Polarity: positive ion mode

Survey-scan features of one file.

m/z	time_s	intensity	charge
320.093	114	4.1e1	-
409.083	114	4.0e1	-
113.022	114	3.8e1	-
166.072	115	7.0e1	-
328.125	115	4.3e1	-
332.134	115	8.2e1	-
241.153	115	4.4e1	-
414.162	117	4.4e1	-
210.063	118	9.7e1	-
425.029	118	5.3e1	-
372.113	119	1.2e2	-
160.081	119	6.0e1	-
176.038	119	3.3e1	-
138.091	120	7.1e1	-
158.003	121	8.3e1	-
186.958	121	4.3e1	-
241.156	122	3.3e1	-
147.050	122	1.1e2	-
130.006	124	3.7e1	-
158.962	125	1.3e2	-
102.128	125	6.0e1	-
113.964	125	1.2e2	-
130.967	129	6.3e1	-
186.958	129	5.2e1	-
128.952	130	6.0e1	-
124.038	131	5.0e1	-
590.035	132	8.7e1	-
722.066	132	4.7e1	-
723.069	132	4.7e1	-
609.098	133	7.9e1	-
1224.159	133	6.1e1	-
851.115	133	5.8e1	-
1547.149	133	5.8e1	-
707.113	133	3.6e1	-
1467.188	133	1.0e2	1
145.050	133	9.3e1	-
1466.177	133	6.9e1	-
764.142	133	6.7e1	-
1137.208	133	5.9e1	-
1786.788	133	5.3e1	1
684.177	133	5.1e1	-
1098.143	133	5.0e1	-
1454.246	133	4.8e1	-
1511.250	133	4.4e1	-
1975.335	133	4.3e1	-
1839.238	133	4.1e1	-
1883.319	133	3.7e1	-
1519.185	133	3.5e1	-
1574.179	133	3.5e1	-
587.192	134	1.2e2	1
1866.274	134	1.2e2	1
1600.286	134	6.7e1	2
456.155	134	6.5e1	-
1517.186	134	5.9e1	-
1747.323	134	5.7e1	1
1640.755	134	5.5e1	2
1601.787	134	5.2e1	-
1827.288	134	4.8e1	-
1602.292	134	4.6e1	-
1561.807	134	4.6e1	-
1826.801	134	4.4e1	1
1471.186	134	3.9e1	1
1470.211	134	3.9e1	-
1560.306	134	3.7e1	1
1920.182	134	3.7e1	1
1174.084	134	3.5e1	-
1803.344	134	3.5e1	-
1639.780	134	3.3e1	-
931.063	134	7.9e1	1
1064.158	134	6.8e1	-
1548.141	134	6.1e1	1
276.091	134	5.7e1	-
1437.222	134	4.7e1	1
1841.232	134	4.4e1	1
1546.130	134	4.4e1	-
127.039	134	4.1e1	-
785.060	134	3.4e1	-
1144.126	135	1.0e2	1
1708.345	135	5.3e1	-
1057.226	135	4.5e1	-
1064.172	135	6.9e1	-
1093.130	135	6.8e1	-
721.070	136	1.3e2	-
332.058	136	1.0e2	-
590.026	136	9.7e1	-
692.108	136	6.1e1	-
316.079	136	5.2e1	-
720.064	136	8.3e1	-
1018.179	137	6.2e1	1
318.059	138	1.2e2	-
323.065	138	4.5e1	2
140.049	138	3.4e1	-
286.139	140	3.9e1	-
128.953	141	5.1e1	-
439.045	142	7.0e1	-
520.006	142	6.1e1	-
174.097	142	9.6e1	-
130.969	143	6.6e1	-
128.951	143	6.2e1	-
191.035	144	7.9e1	-
141.959	145	8.3e1	-
208.060	145	6.5e1	-
568.172	145	5.9e1	-
163.041	145	4.4e1	-
143.037	147	4.4e1	-
125.023	147	1.1e2	-
322.116	147	8.4e1	-
359.007	147	8.2e1	-
138.056	147	5.2e1	-
357.997	148	1.0e2	-
130.008	148	4.1e1	-
186.959	149	5.2e1	-
508.143	150	5.5e1	-
111.022	150	3.7e1	-
127.041	151	5.8e1	-
750.051	151	6.8e1	-
870.000	152	6.0e1	-
868.000	152	5.1e1	-
182.030	152	5.0e1	-
360.058	152	1.1e2	-
408.047	152	1.1e2	-
602.070	152	1.0e2	-
737.126	152	8.5e1	-
886.030	152	8.4e1	1
871.007	152	6.8e1	-
390.037	152	5.7e1	-
770.027	152	5.1e1	-
445.992	152	4.7e1	-
839.040	152	4.4e1	-
433.997	152	4.1e1	-
366.043	152	3.4e1	-
465.964	153	5.7e1	-
240.048	154	3.3e1	-
485.211	154	9.2e1	-
121.085	154	8.5e1	-
131.049	154	4.6e1	-
186.958	157	5.8e1	-
158.081	158	1.0e2	-
358.085	158	5.4e1	-
112.077	158	3.4e1	-
686.080	159	1.2e2	-
341.042	159	7.2e1	-
590.060	159	1.1e2	-
195.122	160	3.6e1	-
711.218	160	3.4e1	-
162.054	160	4.8e1	-
102.013	160	3.8e1	-
178.090	161	4.0e1	-
282.978	165	9.3e1	-
228.050	165	6.1e1	-
182.046	165	4.3e1	-
210.039	165	3.9e1	-
415.115	165	7.3e1	-
206.042	165	3.5e1	-
186.959	168	5.3e1	-
102.017	168	3.9e1	-
174.971	169	3.9e1	-
1012.109	169	1.2e2	-
1014.119	169	9.5e1	-
881.246	169	9.3e1	-
764.151	169	3.9e1	-
406.090	169	3.4e1	-
171.106	170	7.4e1	-
220.083	170	6.5e1	-
770.106	170	5.6e1	-
292.014	170	4.8e1	-
130.968	172	7.9e1	-
355.115	172	5.0e1	-
130.008	173	4.8e1	-
308.117	176	9.9e1	-
441.993	176	8.1e1	-
332.074	176	7.3e1	-
361.029	176	1.2e2	-
570.106	177	3.6e1	-
353.130	178	3.7e1	-
244.975	179	4.2e1	-
186.956	180	5.9e1	-
158.003	182	1.0e2	-
141.960	182	9.1e1	-
594.216	182	3.4e1	-
536.127	185	1.2e2	-
132.049	185	1.1e2	-
914.058	185	3.8e1	-
616.084	185	3.6e1	-
448.010	185	4.5e1	-
196.046	185	4.3e1	-
268.105	186	5.0e1	-
186.959	187	5.1e1	-
334.033	189	1.2e2	-
128.952	189	7.2e1	-
117.091	189	6.3e1	-
379.067	189	5.0e1	-
332.030	189	4.2e1	-
330.215	190	3.8e1	-
594.203	192	1.3e2	-
111.020	192	3.9e1	-
193.048	193	3.6e1	-
102.014	193	3.7e1	-
595.202	194	3.5e1	-
186.960	196	5.7e1	-
186.956	197	6.5e1	-
732.273	197	4.4e1	-
307.167	198	5.2e1	-
130.009	198	5.1e1	-
433.153	198	4.1e1	-
283.176	199	3.7e1	-
518.079	200	7.6e1	1
799.135	200	7.1e1	-
306.032	200	5.9e1	-
1537.256	200	5.0e1	-
960.193	200	1.1e2	-
1535.265	200	9.5e1	-
827.320	200	9.5e1	-
532.072	200	7.3e1	-
748.157	200	5.7e1	-
1506.288	200	4.7e1	-
204.124	201	1.3e2	-
138.128	201	1.2e2	-
695.236	201	6.5e1	-
136.112	201	5.6e1	-
179.110	201	4.9e1	-
498.173	201	9.2e1	-
996.104	201	6.3e1	-
186.117	201	5.5e1	-
998.106	201	4.9e1	-
754.093	201	4.6e1	-
817.176	202	1.1e2	-
623.180	202	7.6e1	-
368.102	202	5.9e1	-
594.199	202	4.2e1	-
189.050	202	3.9e1	-
422.021	202	1.0e2	1
367.100	202	3.7e1	-
393.073	203	4.5e1	-
139.039	205	1.2e2	-
325.048	205	8.9e1	-
233.986	205	6.1e1	-
225.076	206	1.3e2	-
404.155	206	7.3e1	-
411.093	206	4.6e1	-
441.045	206	3.5e1	-
903.282	208	1.0e2	-
120.045	209	7.2e1	-
269.098	210	3.7e1	-
141.960	210	9.4e1	-
102.016	212	4.7e1	-
173.074	212	3.4e1	-
457.111	212	3.4e1	-
369.119	212	1.0e2	1
186.957	213	6.7e1	-
353.130	217	3.8e1	-
277.167	217	8.8e1	-
130.009	218	5.6e1	-
102.014	220	4.4e1	-
186.958	221	6.1e1	-
207.067	222	3.8e1	-
835.162	224	3.4e1	-
440.145	224	1.1e2	-
649.086	224	5.9e1	-
648.081	224	5.1e1	-
410.038	224	5.0e1	-
795.144	224	4.1e1	-
409.028	225	1.2e2	-
372.115	225	4.8e1	-
210.064	225	4.2e1	-
388.254	229	4.8e1	-
207.480	230	1.3e2	-
796.234	230	1.3e2	-
993.265	230	1.2e2	1
378.026	230	1.1e2	-
414.081	230	1.1e2	2
811.217	230	9.9e1	-
1186.842	230	8.0e1	-
1059.252	230	7.7e1	1
801.711	230	7.2e1	-
174.969	230	6.1e1	-
233.088	230	5.0e1	-
798.212	230	3.9e1	-
662.111	230	3.5e1	-
418.169	230	9.5e1	-
459.062	230	4.9e1	-
603.096	230	4.8e1	-
145.048	230	3.9e1	-
385.116	232	5.7e1	-
918.120	232	5.5e1	-
922.126	232	5.0e1	-
479.078	232	9.4e1	-
783.223	232	6.0e1	1
453.040	232	5.7e1	-
381.108	232	5.3e1	-
175.148	232	5.0e1	-
403.117	232	4.8e1	-
739.209	232	4.4e1	-
319.144	233	1.3e2	-
161.080	233	1.0e2	-
398.112	233	9.3e1	-
383.120	233	8.6e1	-
1010.072	233	8.4e1	-
382.099	233	7.2e1	-
269.058	233	7.1e1	-
431.109	233	6.8e1	-
308.108	233	5.2e1	-
421.106	233	4.7e1	-
219.062	233	5.7e1	-
177.079	233	4.8e1	-
397.105	234	4.3e1	-
442.124	234	6.5e1	-
174.096	234	4.9e1	-
443.134	234	3.6e1	-
227.165	235	3.9e1	-
195.125	235	3.8e1	-
773.221	235	3.4e1	-
154.989	236	3.7e1	-
186.960	237	5.4e1	-
741.222	237	7.1e1	1
432.188	238	1.2e2	-
664.110	238	1.2e2	-
175.041	238	9.0e1	-
525.205	238	8.9e1	-
603.102	238	5.3e1	-
791.278	238	5.0e1	-
503.063	238	4.7e1	-
426.095	238	4.6e1	-
320.024	238	4.6e1	-
1197.271	238	4.5e1	-
1196.255	238	3.5e1	-
341.140	239	8.4e1	-
433.111	239	6.4e1	-
378.023	239	4.7e1	-
700.278	239	7.3e1	-
810.138	239	4.8e1	-
538.198	240	4.6e1	-
191.144	241	8.4e1	-
387.199	241	7.4e1	-
227.166	241	5.1e1	-
225.148	241	3.7e1	-
442.126	241	9.9e1	-
443.134	241	7.7e1	-
355.118	241	4.3e1	-
191.035	242	7.5e1	-
424.010	242	4.6e1	-
813.324	242	3.8e1	-
977.394	242	5.9e1	-
787.228	244	7.5e1	-
379.095	244	7.0e1	-
492.154	244	4.3e1	-
141.960	245	7.7e1	-
353.169	249	4.4e1	-
158.003	251	1.1e2	-
141.958	251	7.3e1	1
353.172	251	6.8e1	-
154.991	251	3.4e1	-
193.050	252	5.9e1	-
484.185	253	1.3e2	1
162.095	253	8.3e1	-
476.300	253	4.2e1	-
433.116	255	1.1e2	-
698.175	256	4.4e1	-
162.056	257	1.2e2	-
377.042	257	8.7e1	1
231.050	257	7.7e1	-
127.041	257	7.6e1	-
345.120	257	5.0e1	-
361.088	257	4.4e1	-
417.077	257	6.9e1	-
235.622	260	8.1e1	-
162.095	261	4.3e1	-
235.558	261	8.1e1	-
154.991	263	3.4e1	-
207.136	263	3.8e1	-
315.139	263	3.6e1	-
182.975	264	3.7e1	-
186.960	265	6.8e1	-
512.198	266	3.8e1	-
504.015	268	9.7e1	-
421.018	268	8.1e1	-
394.091	268	6.6e1	-
190.073	268	6.1e1	-
848.223	268	4.4e1	-
161.076	268	4.1e1	-
422.029	268	3.4e1	-
130.065	268	1.1e2	1
110.097	268	9.7e1	-
386.130	268	6.4e1	-
452.034	268	5.2e1	-
224.077	268	4.9e1	-
205.043	268	4.2e1	-
412.218	269	5.0e1	-
111.986	270	3.5e1	-
154.988	270	3.4e1	-
291.099	271	3.7e1	-
440.113	273	5.8e1	-
225.147	273	4.7e1	-
207.139	273	8.9e1	1
158.005	276	9.5e1	-
632.085	276	6.3e1	1
528.059	277	5.9e1	-
977.394	278	3.7e1	-
961.393	278	5.4e1	1
130.967	279	9.4e1	-
